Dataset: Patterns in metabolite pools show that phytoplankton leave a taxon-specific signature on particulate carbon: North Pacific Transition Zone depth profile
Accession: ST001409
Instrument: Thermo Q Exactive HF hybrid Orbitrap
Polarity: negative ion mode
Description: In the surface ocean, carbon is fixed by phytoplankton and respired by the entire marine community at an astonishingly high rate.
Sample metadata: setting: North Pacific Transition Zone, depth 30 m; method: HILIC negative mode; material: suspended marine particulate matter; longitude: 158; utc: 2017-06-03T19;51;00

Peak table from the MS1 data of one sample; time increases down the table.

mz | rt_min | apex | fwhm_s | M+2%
294.066 | 10.12 | 3.8e4 | 8 | -
163.027 | 10.14 | 4.9e5 | 10 | -
180.079 | 10.14 | 1.2e5 | 6 | -
215.033 | 10.14 | 9.0e4 | 10 | -
159.077 | 10.14 | 8.5e4 | 12 | -
243.055 | 10.14 | 7.1e4 | 6 | -
97.215 | 10.14 | 5.7e4 | 34 | -
96.921 | 10.15 | 9.4e4 | 4 | -
161.045 | 10.15 | 4.1e4 | 6 | -
226.054 | 10.15 | 4.1e4 | 4 | -
116.071 | 10.15 | 3.2e4 | 5 | -
89.969 | 10.17 | 1.5e5 | 9 | -
175.072 | 10.17 | 9.2e4 | 17 | -
60.957 | 10.17 | 7.9e4 | 18 | -
123.055 | 10.17 | 6.0e4 | 13 | -
246.110 | 10.17 | 6.0e4 | 25 | -
132.056 | 10.18 | 2.9e5 | 13 | -
131.036 | 10.18 | 1.8e5 | 5 | -
130.040 | 10.18 | 1.1e5 | 17 | -
136.051 | 10.18 | 9.0e4 | 11 | -
159.067 | 10.18 | 8.0e4 | 18 | -
118.040 | 10.18 | 7.9e4 | 15 | -
150.067 | 10.18 | 6.9e4 | 12 | -
272.174 | 10.18 | 5.6e4 | 13 | -
189.078 | 10.18 | 4.5e4 | 7 | -
164.839 | 10.18 | 4.4e4 | 6 | -
107.035 | 10.20 | 4.2e5 | 5 | -
60.983 | 10.20 | 3.4e5 | 7 | -
145.051 | 10.20 | 2.3e5 | 21 | -
148.051 | 10.20 | 1.2e5 | 5 | -
121.051 | 10.20 | 1.1e5 | 9 | -
186.078 | 10.20 | 9.8e4 | 18 | -
93.008 | 10.20 | 9.7e4 | 11 | -
175.062 | 10.20 | 8.3e4 | 6 | -
110.035 | 10.20 | 7.7e4 | 25 | -
68.013 | 10.20 | 7.2e4 | 15 | -
96.951 | 10.20 | 5.5e4 | 49 | -
171.138 | 10.20 | 4.9e4 | 6 | -
198.078 | 10.20 | 3.4e4 | 7 | -
60.870 | 10.21 | 1.9e5 | 8 | -
187.097 | 10.21 | 1.8e5 | 9 | -
61.017 | 10.23 | 2.3e5 | 4 | -
136.991 | 10.23 | 1.3e5 | 12 | -
306.089 | 10.23 | 1.2e5 | 9 | -
88.039 | 10.23 | 3.4e4 | 12 | -
119.034 | 10.23 | 3.4e4 | 24 | -
302.033 | 10.23 | 2.8e4 | 6 | -
270.112 | 10.24 | 2.5e5 | 8 | -
156.001 | 10.24 | 2.1e5 | 11 | -
100.970 | 10.24 | 1.3e5 | 54 | -
61.017 | 10.24 | 1.2e5 | 17 | -
308.086 | 10.24 | 8.8e4 | 8 | -
105.045 | 10.24 | 7.1e4 | 4 | -
172.028 | 10.24 | 4.7e4 | 12 | -
97.018 | 10.24 | 4.4e4 | 12 | -
96.921 | 10.26 | 1.0e5 | 39 | -
126.903 | 10.26 | 9.7e4 | 49 | -
272.109 | 10.26 | 9.0e4 | 8 | -
192.806 | 10.26 | 8.7e4 | 43 | -
61.996 | 10.27 | 2.1e5 | 13 | -
79.956 | 10.29 | 2.3e5 | 15 | -
152.002 | 10.29 | 1.8e5 | 35 | -
82.971 | 10.29 | 1.6e5 | 59 | -
61.036 | 10.29 | 6.2e4 | 25 | -
96.723 | 10.29 | 4.7e4 | 17 | -
151.039 | 10.29 | 3.5e4 | 21 | -
160.028 | 10.29 | 2.9e4 | 8 | -
60.983 | 10.30 | 2.1e5 | 5 | -
184.007 | 10.30 | 6.8e4 | 42 | -
145.061 | 10.30 | 6.1e4 | 15 | -
114.925 | 10.30 | 5.0e4 | 55 | -
108.901 | 10.30 | 5.0e4 | 13 | -
245.080 | 10.30 | 4.2e4 | 10 | -
185.069 | 10.30 | 4.1e4 | 13 | -
304.017 | 10.30 | 3.9e4 | 7 | -
116.928 | 10.30 | 3.9e4 | 21 | -
140.071 | 10.30 | 3.7e4 | 19 | -
280.060 | 10.32 | 4.6e5 | 10 | 36
150.055 | 10.32 | 4.2e5 | 10 | -
182.082 | 10.32 | 1.8e5 | 9 | -
132.029 | 10.32 | 8.2e4 | 12 | -
168.066 | 10.32 | 7.7e4 | 7 | -
400.093 | 10.32 | 6.4e4 | 5 | -
226.054 | 10.32 | 3.4e4 | 6 | -
83.024 | 10.33 | 3.7e5 | 19 | -
60.870 | 10.33 | 1.6e5 | 5 | -
167.058 | 10.33 | 1.4e5 | 12 | -
226.072 | 10.33 | 8.8e4 | 15 | -
65.013 | 10.33 | 8.3e4 | 14 | -
99.019 | 10.33 | 4.0e4 | 12 | -
200.093 | 10.35 | 1.6e5 | 11 | -
233.155 | 10.35 | 4.9e4 | 9 | -
204.010 | 10.35 | 3.6e4 | 5 | -
160.896 | 10.35 | 3.2e4 | 23 | -
95.985 | 10.35 | 3.1e4 | 6 | -
128.900 | 10.36 | 7.6e4 | 52 | -
61.027 | 10.36 | 6.0e4 | 16 | -
153.009 | 10.36 | 3.9e4 | 8 | -
137.940 | 10.36 | 3.5e4 | 17 | -
114.935 | 10.38 | 5.2e5 | 9 | -
182.012 | 10.38 | 3.0e5 | 11 | -
229.039 | 10.38 | 1.2e5 | 8 | -
250.050 | 10.38 | 6.8e4 | 29 | -
106.980 | 10.38 | 6.1e4 | 11 | -
86.024 | 10.38 | 5.7e4 | 15 | -
98.024 | 10.38 | 5.3e4 | 24 | -
66.009 | 10.38 | 4.6e4 | 5 | -
82.029 | 10.38 | 4.3e4 | 5 | -
95.024 | 10.38 | 4.2e4 | 20 | -
189.078 | 10.38 | 2.6e4 | 8 | -
98.973 | 10.40 | 3.5e5 | 68 | -
168.033 | 10.40 | 1.8e5 | 9 | -
253.093 | 10.40 | 8.7e4 | 11 | -
107.024 | 10.40 | 7.9e4 | 20 | -
126.935 | 10.40 | 6.1e4 | 57 | -
96.987 | 10.40 | 5.7e4 | 52 | -
108.019 | 10.40 | 4.4e4 | 19 | -
97.975 | 10.40 | 3.4e4 | 14 | -
257.939 | 10.40 | 3.2e4 | 31 | -
173.093 | 10.41 | 5.6e4 | 11 | -
244.167 | 10.41 | 4.1e4 | 16 | -
164.839 | 10.41 | 3.4e4 | 21 | -
114.019 | 10.41 | 3.0e4 | 18 | -
80.974 | 10.43 | 3.3e5 | 66 | -
240.065 | 10.43 | 2.3e5 | 11 | -
60.870 | 10.44 | 1.0e5 | 10 | -
84.990 | 10.44 | 3.8e4 | 48 | -
60.983 | 10.46 | 1.4e5 | 7 | -
319.242 | 10.46 | 3.9e4 | 39 | -
227.565 | 10.46 | 3.4e4 | 6 | -
189.040 | 10.47 | 3.8e4 | 11 | -
94.994 | 10.47 | 2.7e4 | 25 | -
198.799 | 10.47 | 2.4e4 | 22 | -
168.043 | 10.49 | 6.1e5 | 11 | -
179.035 | 10.49 | 4.2e4 | 9 | -
180.989 | 10.49 | 2.2e4 | 7 | -
216.099 | 10.52 | 1.0e5 | 18 | -
245.044 | 10.52 | 3.5e4 | 9 | -
177.040 | 10.52 | 3.5e4 | 12 | -
144.991 | 10.52 | 2.3e4 | 8 | -
136.891 | 10.54 | 1.1e5 | 17 | -
293.092 | 10.54 | 6.6e4 | 9 | -
205.083 | 10.54 | 6.2e4 | 14 | -
179.056 | 10.54 | 4.4e4 | 11 | -
132.066 | 10.54 | 3.4e4 | 12 | -
132.899 | 10.54 | 2.7e4 | 15 | -
143.045 | 10.55 | 6.3e5 | 9 | -
123.948 | 10.55 | 3.5e5 | 13 | -
81.045 | 10.55 | 2.7e5 | 8 | -
287.126 | 10.55 | 9.7e4 | 10 | -
170.040 | 10.55 | 3.3e4 | 7 | -
383.116 | 10.55 | 2.9e4 | 12 | -
110.024 | 10.55 | 2.3e4 | 19 | -
176.843 | 10.55 | 1.9e4 | 6 | -
179.022 | 10.57 | 2.0e5 | 9 | -
131.035 | 10.57 | 7.8e4 | 9 | -
181.020 | 10.57 | 6.7e4 | 9 | -
116.025 | 10.57 | 2.0e4 | 18 | -
259.130 | 10.58 | 7.7e4 | 15 | -
323.102 | 10.58 | 6.9e4 | 9 | -
352.065 | 10.58 | 4.6e4 | 15 | -
68.995 | 10.58 | 3.1e4 | 42 | -
157.015 | 10.58 | 2.1e4 | 8 | -
98.948 | 10.58 | 1.9e4 | 17 | -
160.061 | 10.60 | 6.7e4 | 9 | -
62.963 | 10.60 | 4.6e4 | 8 | -
61.017 | 10.60 | 2.5e4 | 16 | -
327.121 | 10.61 | 2.4e5 | 10 | -
99.008 | 10.61 | 1.3e5 | 10 | -
223.038 | 10.61 | 9.0e4 | 10 | -
210.090 | 10.61 | 8.5e4 | 9 | -
175.072 | 10.61 | 4.0e4 | 13 | -
265.120 | 10.61 | 3.0e4 | 7 | -
88.039 | 10.61 | 2.9e4 | 13 | -
158.911 | 10.61 | 2.5e4 | 15 | -
787.002 | 10.61 | 2.2e4 | 6 | -
363.098 | 10.61 | 2.0e4 | 6 | -
66.009 | 10.63 | 1.1e5 | 8 | -
140.002 | 10.63 | 7.6e4 | 14 | -
199.038 | 10.63 | 4.8e4 | 9 | -
225.035 | 10.63 | 3.2e4 | 7 | -
304.035 | 10.63 | 2.7e4 | 9 | -
212.087 | 10.63 | 2.6e4 | 5 | -
244.986 | 10.63 | 2.4e4 | 22 | -
198.934 | 10.63 | 2.1e4 | 12 | -
223.019 | 10.64 | 5.9e4 | 18 | -
283.131 | 10.64 | 5.7e4 | 10 | -
160.097 | 10.64 | 3.9e4 | 7 | -
344.980 | 10.64 | 2.6e4 | 23 | -
239.140 | 10.64 | 2.4e4 | 14 | -
293.115 | 10.64 | 2.2e4 | 10 | -
169.050 | 10.64 | 1.9e4 | 7 | -
129.018 | 10.64 | 1.5e4 | 8 | -
105.018 | 10.66 | 4.5e4 | 11 | -
127.050 | 10.66 | 1.9e4 | 4 | -
180.989 | 10.66 | 1.6e4 | 6 | -
162.077 | 10.67 | 3.3e4 | 12 | -
216.036 | 10.67 | 2.2e4 | 9 | -
185.045 | 10.69 | 9.3e4 | 14 | -
125.035 | 10.69 | 1.7e4 | 10 | -
114.935 | 10.71 | 4.3e5 | 22 | -
91.966 | 10.71 | 1.8e5 | 16 | -
82.029 | 10.71 | 2.4e4 | 10 | -
127.896 | 10.72 | 1.1e5 | 19 | -
217.030 | 10.72 | 8.9e4 | 14 | -
200.931 | 10.72 | 2.9e4 | 19 | -
215.033 | 10.74 | 2.6e5 | 13 | -
164.038 | 10.74 | 9.6e4 | 11 | -
169.008 | 10.77 | 3.7e4 | 12 | -
200.015 | 10.77 | 2.1e4 | 8 | -
140.071 | 10.77 | 1.6e4 | 5 | -
125.899 | 10.79 | 2.7e5 | 19 | -
221.022 | 10.79 | 1.4e5 | 21 | -
131.035 | 10.79 | 5.6e4 | 7 | -
211.001 | 10.79 | 3.5e4 | 8 | -
65.013 | 10.79 | 2.8e4 | 8 | -
184.062 | 10.79 | 2.0e4 | 8 | -
182.943 | 10.79 | 1.9e4 | 4 | -
144.991 | 10.79 | 1.8e4 | 8 | -
466.984 | 10.80 | 2.2e5 | 28 | -
178.949 | 10.80 | 1.5e5 | 31 | -
458.996 | 10.80 | 1.1e5 | 29 | -
620.003 | 10.80 | 6.3e4 | 11 | -
225.017 | 10.80 | 5.7e4 | 6 | -
678.000 | 10.80 | 5.7e4 | 12 | -
757.504 | 10.80 | 4.8e4 | 9 | -
650.499 | 10.80 | 3.9e4 | 10 | -
573.990 | 10.80 | 3.7e4 | 17 | -
648.503 | 10.80 | 3.5e4 | 6 | -
733.000 | 10.80 | 2.7e4 | 22 | -
624.495 | 10.80 | 2.4e4 | 8 | -
227.559 | 10.80 | 2.1e4 | 15 | -
679.996 | 10.80 | 2.0e4 | 9 | -
302.035 | 10.80 | 1.9e4 | 7 | -
152.995 | 10.82 | 1.3e5 | 8 | -
621.002 | 10.82 | 7.9e4 | 11 | -
651.497 | 10.82 | 4.0e4 | 7 | -
143.969 | 10.82 | 3.8e4 | 27 | -
356.484 | 10.82 | 3.4e4 | 18 | -
284.956 | 10.82 | 2.0e4 | 8 | -
286.107 | 10.83 | 5.2e5 | 8 | 30
299.986 | 10.83 | 3.7e5 | 27 | -
305.977 | 10.83 | 2.9e5 | 28 | -
236.114 | 10.83 | 2.8e5 | 8 | -
252.974 | 10.83 | 1.9e5 | 28 | -
176.952 | 10.83 | 1.2e5 | 28 | -
307.974 | 10.83 | 6.5e4 | 27 | -
360.978 | 10.83 | 5.7e4 | 20 | -
196.973 | 10.83 | 4.4e4 | 21 | -
229.956 | 10.83 | 4.4e4 | 25 | -
129.940 | 10.83 | 4.1e4 | 20 | -
254.971 | 10.83 | 3.3e4 | 22 | -
180.989 | 10.83 | 1.6e4 | 6 | -
250.977 | 10.85 | 5.6e5 | 28 | -
246.983 | 10.85 | 5.1e5 | 26 | -
211.082 | 10.85 | 4.5e5 | 7 | -
464.987 | 10.85 | 4.5e5 | 28 | -
460.993 | 10.85 | 4.3e5 | 28 | -
199.970 | 10.85 | 3.8e5 | 28 | -
407.990 | 10.85 | 2.7e5 | 24 | -
127.943 | 10.85 | 2.7e5 | 27 | -
624.996 | 10.85 | 1.8e5 | 9 | -
570.994 | 10.85 | 1.0e5 | 18 | -
167.020 | 10.85 | 9.0e4 | 8 | -
518.989 | 10.85 | 8.6e4 | 18 | -
231.953 | 10.85 | 7.0e4 | 22 | -
593.502 | 10.85 | 6.0e4 | 10 | -
546.490 | 10.85 | 5.0e4 | 14 | -
703.503 | 10.85 | 4.2e4 | 20 | -
278.477 | 10.85 | 3.1e4 | 15 | -
198.970 | 10.85 | 2.7e4 | 18 | -
145.061 | 10.85 | 2.7e4 | 12 | -
488.993 | 10.85 | 2.2e4 | 13 | -
174.045 | 10.86 | 4.6e5 | 4 | -
176.042 | 10.86 | 2.6e5 | 4 | -
623.998 | 10.86 | 2.2e5 | 10 | -
381.488 | 10.86 | 1.9e5 | 17 | -
491.489 | 10.86 | 1.9e5 | 19 | -
488.494 | 10.86 | 1.8e5 | 18 | -
332.479 | 10.86 | 1.8e5 | 22 | -
598.494 | 10.86 | 1.8e5 | 10 | 39
622.000 | 10.86 | 1.6e5 | 10 | -
542.495 | 10.86 | 1.3e5 | 7 | -
783.008 | 10.86 | 1.2e5 | 17 | -
625.994 | 10.86 | 1.2e5 | 12 | 27
569.996 | 10.86 | 1.1e5 | 10 | -
543.494 | 10.86 | 1.1e5 | 20 | -
594.500 | 10.86 | 1.0e5 | 11 | -
275.481 | 10.86 | 8.0e4 | 17 | -
567.998 | 10.86 | 7.6e4 | 7 | -
731.003 | 10.86 | 7.3e4 | 10 | -
276.480 | 10.86 | 7.2e4 | 16 | -
545.491 | 10.86 | 6.9e4 | 21 | -
658.002 | 10.86 | 6.3e4 | 15 | -
406.991 | 10.86 | 6.3e4 | 14 | -
433.493 | 10.86 | 6.1e4 | 18 | -
675.005 | 10.86 | 5.9e4 | 17 | -
758.502 | 10.86 | 5.9e4 | 17 | -
764.674 | 10.86 | 4.7e4 | 15 | -
838.340 | 10.86 | 4.5e4 | 13 | -
755.507 | 10.86 | 3.9e4 | 17 | -
649.499 | 10.86 | 3.6e4 | 7 | -
760.501 | 10.86 | 3.0e4 | 11 | -
490.989 | 10.86 | 2.8e4 | 23 | -
489.991 | 10.86 | 2.4e4 | 21 | -
354.486 | 10.86 | 1.3e4 | 7 | -
108.919 | 10.88 | 5.6e5 | 23 | -
515.994 | 10.88 | 3.0e5 | 19 | -
461.992 | 10.88 | 2.7e5 | 19 | -
411.984 | 10.88 | 2.2e5 | 22 | -
384.484 | 10.88 | 1.8e5 | 18 | -
130.956 | 10.88 | 1.6e5 | 10 | -
302.981 | 10.88 | 1.4e5 | 21 | -
434.491 | 10.88 | 1.3e5 | 20 | -
692.672 | 10.88 | 1.2e5 | 13 | -
839.339 | 10.88 | 1.2e5 | 15 | -
487.495 | 10.88 | 1.2e5 | 19 | -
785.005 | 10.88 | 1.1e5 | 14 | -
519.988 | 10.88 | 9.9e4 | 21 | -
835.345 | 10.88 | 9.4e4 | 13 | -
359.979 | 10.88 | 8.9e4 | 16 | -
732.001 | 10.88 | 8.3e4 | 14 | -
132.953 | 10.88 | 6.5e4 | 9 | -
405.993 | 10.88 | 6.4e4 | 23 | -
782.341 | 10.88 | 6.0e4 | 13 | -
486.496 | 10.88 | 5.4e4 | 13 | -
819.675 | 10.88 | 4.8e4 | 5 | -
804.003 | 10.88 | 4.8e4 | 14 | -
781.011 | 10.88 | 4.6e4 | 10 | -
661.996 | 10.88 | 4.4e4 | 13 | -
837.674 | 10.88 | 4.3e4 | 13 | -
698.663 | 10.88 | 4.2e4 | 12 | -
691.340 | 10.88 | 4.1e4 | 11 | -
622.668 | 10.88 | 3.8e4 | 13 | -
733.997 | 10.88 | 3.8e4 | 16 | -
839.672 | 10.88 | 3.7e4 | 9 | -
512.000 | 10.88 | 3.6e4 | 19 | -
693.004 | 10.88 | 3.5e4 | 9 | -
770.000 | 10.88 | 3.3e4 | 10 | -
603.666 | 10.88 | 3.2e4 | 13 | -
567.000 | 10.88 | 3.0e4 | 15 | -
391.654 | 10.88 | 3.0e4 | 9 | -
822.337 | 10.88 | 3.0e4 | 9 | -
355.985 | 10.90 | 6.2e5 | 20 | -
106.922 | 10.90 | 5.6e5 | 23 | -
498.992 | 10.90 | 3.7e5 | 10 | 38
695.335 | 10.90 | 3.1e5 | 13 | -
694.003 | 10.90 | 2.4e5 | 12 | -
353.988 | 10.90 | 2.3e5 | 20 | -
408.988 | 10.90 | 2.2e5 | 17 | -
410.985 | 10.90 | 1.9e5 | 17 | -
438.486 | 10.90 | 1.2e5 | 17 | -
551.330 | 10.90 | 1.1e5 | 11 | -
659.999 | 10.90 | 1.1e5 | 11 | -
385.482 | 10.90 | 1.1e5 | 18 | -
380.490 | 10.90 | 1.0e5 | 18 | -
514.995 | 10.90 | 9.9e4 | 19 | -
730.005 | 10.90 | 9.6e4 | 13 | -
518.656 | 10.90 | 9.0e4 | 11 | -
481.990 | 10.90 | 7.4e4 | 12 | -
767.337 | 10.90 | 7.3e4 | 13 | -
479.992 | 10.90 | 7.3e4 | 10 | -
642.331 | 10.90 | 7.3e4 | 13 | -
412.982 | 10.90 | 7.0e4 | 13 | -
459.995 | 10.90 | 6.7e4 | 14 | -
834.679 | 10.90 | 6.5e4 | 16 | -
274.483 | 10.90 | 6.0e4 | 14 | -
408.656 | 10.90 | 5.6e4 | 8 | -
694.336 | 10.90 | 5.5e4 | 11 | -
443.325 | 10.90 | 5.5e4 | 6 | -
818.343 | 10.90 | 5.4e4 | 7 | -
462.325 | 10.90 | 5.3e4 | 13 | -
607.661 | 10.90 | 5.0e4 | 10 | -
430.318 | 10.90 | 4.7e4 | 6 | -
800.010 | 10.90 | 4.1e4 | 15 | -
623.331 | 10.90 | 4.0e4 | 11 | -
497.993 | 10.90 | 3.8e4 | 8 | -
483.321 | 10.90 | 3.7e4 | 10 | -
463.490 | 10.90 | 3.5e4 | 11 | -
817.678 | 10.90 | 3.5e4 | 12 | -
748.337 | 10.90 | 3.4e4 | 10 | -
424.992 | 10.90 | 3.4e4 | 7 | -
639.002 | 10.90 | 3.2e4 | 9 | -
286.912 | 10.90 | 3.0e4 | 5 | -
467.983 | 10.90 | 2.9e4 | 16 | -
733.333 | 10.90 | 2.7e4 | 6 | -
874.674 | 10.90 | 2.7e4 | 9 | -
872.677 | 10.90 | 2.6e4 | 12 | -
379.492 | 10.90 | 2.5e4 | 8 | -
625.327 | 10.90 | 2.5e4 | 8 | -
354.987 | 10.91 | 6.2e5 | 23 | -
498.326 | 10.91 | 3.6e5 | 10 | -
499.657 | 10.91 | 2.8e5 | 11 | -
497.660 | 10.91 | 2.7e5 | 11 | -
500.323 | 10.91 | 2.7e5 | 11 | -
383.485 | 10.91 | 2.6e5 | 19 | -
696.000 | 10.91 | 2.5e5 | 11 | -
427.654 | 10.91 | 2.0e5 | 9 | -
516.659 | 10.91 | 1.8e5 | 10 | -
445.323 | 10.91 | 1.6e5 | 8 | -
